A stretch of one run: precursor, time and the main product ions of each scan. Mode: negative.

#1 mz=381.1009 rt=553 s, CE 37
# Ion m/z	Intensity
126.905	100
127.051	5
145.062	47
213.049	10
313.113	19

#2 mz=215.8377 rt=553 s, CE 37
# Ion m/z	Intensity
88.124	3
121.450	4
126.905	44
202.392	3
215.838	100

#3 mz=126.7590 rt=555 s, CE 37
# Ion m/z	Intensity
126.905	100
127.050	1

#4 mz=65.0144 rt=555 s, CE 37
# Ion m/z	Intensity
64.007	7
65.014	100

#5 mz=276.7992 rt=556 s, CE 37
# Ion m/z	Intensity
126.905	100
276.799	65

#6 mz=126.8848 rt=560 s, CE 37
# Ion m/z	Intensity
126.905	100
127.051	1

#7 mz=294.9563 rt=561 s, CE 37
# Ion m/z	Intensity
126.905	100
128.036	6

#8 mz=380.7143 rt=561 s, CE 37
# Ion m/z	Intensity
126.905	100
145.062	12
313.114	3
380.715	11

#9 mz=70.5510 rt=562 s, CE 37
# Ion m/z	Intensity
59.654	100

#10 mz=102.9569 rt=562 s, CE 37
# Ion m/z	Intensity
59.014	100
90.866	4

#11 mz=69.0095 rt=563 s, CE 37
# Ion m/z	Intensity
51.006	3
65.574	3
69.009	100

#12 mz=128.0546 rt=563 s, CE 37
# Ion m/z	Intensity
82.030	100
84.046	45
85.049	24
110.044	41

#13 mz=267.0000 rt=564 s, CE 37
# Ion m/z	Intensity
98.949	100

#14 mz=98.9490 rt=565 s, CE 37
# Ion m/z	Intensity
82.954	4
98.949	100

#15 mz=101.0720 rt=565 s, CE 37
# Ion m/z	Intensity
84.951	100

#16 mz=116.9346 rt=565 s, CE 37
# Ion m/z	Intensity
73.029	76
90.010	34
116.935	100

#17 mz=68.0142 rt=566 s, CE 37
# Ion m/z	Intensity
50.003	92
65.998	4
68.014	100

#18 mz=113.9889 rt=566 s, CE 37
# Ion m/z	Intensity
53.789	94
54.707	98
67.271	100

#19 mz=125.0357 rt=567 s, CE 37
# Ion m/z	Intensity
71.648	100
79.589	29
81.796	27
90.865	26

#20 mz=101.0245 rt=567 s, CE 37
# Ion m/z	Intensity
84.951	100

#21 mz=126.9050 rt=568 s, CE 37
# Ion m/z	Intensity
126.905	100

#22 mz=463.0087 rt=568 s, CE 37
# Ion m/z	Intensity
126.905	100
294.957	16

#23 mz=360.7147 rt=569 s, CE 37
# Ion m/z	Intensity
100.966	4
126.905	60
128.870	4
360.716	100

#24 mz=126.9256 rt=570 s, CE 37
# Ion m/z	Intensity
126.905	100

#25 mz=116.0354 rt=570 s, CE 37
# Ion m/z	Intensity
54.063	6
72.046	8
89.015	100

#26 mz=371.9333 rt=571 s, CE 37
# Ion m/z	Intensity
126.905	100

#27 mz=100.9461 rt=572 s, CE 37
# Ion m/z	Intensity
57.034	1
84.951	5
100.946	100

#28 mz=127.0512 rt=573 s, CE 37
# Ion m/z	Intensity
126.905	100
127.049	1

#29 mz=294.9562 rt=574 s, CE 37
# Ion m/z	Intensity
126.905	100

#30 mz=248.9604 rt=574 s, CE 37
# Ion m/z	Intensity
98.949	100
112.986	10
126.905	9

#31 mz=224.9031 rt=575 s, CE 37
# Ion m/z	Intensity
126.905	100

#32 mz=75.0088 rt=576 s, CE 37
# Ion m/z	Intensity
72.993	7
75.009	100

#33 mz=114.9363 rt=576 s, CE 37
# Ion m/z	Intensity
73.041	3
80.962	2
91.946	2
114.936	100

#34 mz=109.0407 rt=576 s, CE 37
# Ion m/z	Intensity
67.030	100
67.452	16
70.533	16
91.068	14
109.041	40

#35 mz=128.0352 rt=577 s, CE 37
# Ion m/z	Intensity
53.808	2
60.363	2
72.185	6
82.030	3
85.811	3
89.333	2
92.169	3
94.697	2
98.324	2
128.036	100

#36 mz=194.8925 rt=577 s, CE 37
# Ion m/z	Intensity
126.905	100
194.893	3

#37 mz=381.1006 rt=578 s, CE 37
# Ion m/z	Intensity
126.905	100
145.062	4

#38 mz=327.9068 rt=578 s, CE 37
# Ion m/z	Intensity
71.703	5
126.905	100

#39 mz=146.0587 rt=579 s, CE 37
# Ion m/z	Intensity
74.025	8
85.049	14
110.044	17
126.039	12
128.055	100
129.039	45

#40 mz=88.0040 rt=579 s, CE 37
# Ion m/z	Intensity
61.506	86
61.780	100
64.835	90
68.838	82
71.722	97
81.940	87

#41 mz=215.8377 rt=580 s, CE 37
# Ion m/z	Intensity
66.938	2
126.905	57
161.980	2
215.838	100

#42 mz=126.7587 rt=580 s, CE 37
# Ion m/z	Intensity
126.905	100

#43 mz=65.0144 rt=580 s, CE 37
# Ion m/z	Intensity
64.007	6
64.960	1
65.014	100

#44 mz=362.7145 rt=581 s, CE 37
# Ion m/z	Intensity
126.905	100
341.808	4
362.714	97

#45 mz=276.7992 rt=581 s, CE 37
# Ion m/z	Intensity
126.905	100
276.800	78

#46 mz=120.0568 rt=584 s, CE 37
# Ion m/z	Intensity
74.040	4
80.869	5
120.057	100

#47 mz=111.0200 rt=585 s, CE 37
# Ion m/z	Intensity
59.832	14
64.019	17
71.108	100
97.383	19
111.020	20

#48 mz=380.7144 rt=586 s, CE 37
# Ion m/z	Intensity
126.905	100
380.715	14

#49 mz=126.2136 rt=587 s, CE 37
# Ion m/z	Intensity
55.092	47
56.873	47
65.759	45
69.607	49
80.227	43
82.030	100
88.191	50

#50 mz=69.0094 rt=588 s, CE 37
# Ion m/z	Intensity
51.007	5
62.051	3
69.009	100

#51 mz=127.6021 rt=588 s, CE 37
# Ion m/z	Intensity
66.004	52
66.959	47
77.902	45
82.030	100
84.046	65

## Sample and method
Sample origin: Mus musculus
MS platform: Thermo Q Exactive Plus Orbitrap
Study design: Primary hepatocytes from GLS2 knockout and wild-type mice were compared after a glutamine-free period and 60 min of glutamine resupply. The aim was to find metabolite features altered by GLS2 loss and to test a retention time prediction model for identifying them.
Run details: material: primary hepatocytes; time: 60 min after glutamine; genotype: GLS2 knockout; treatment: 5 mM glutamine resupply after glutamine-free medium; chromatography: Other; HILICpak VT50 2D column (150 mm x 2.0 mm, 5 µm particle size, Shodex, Japan)
Data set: GLS2KO vs WT mouse hepatocytes
Accession: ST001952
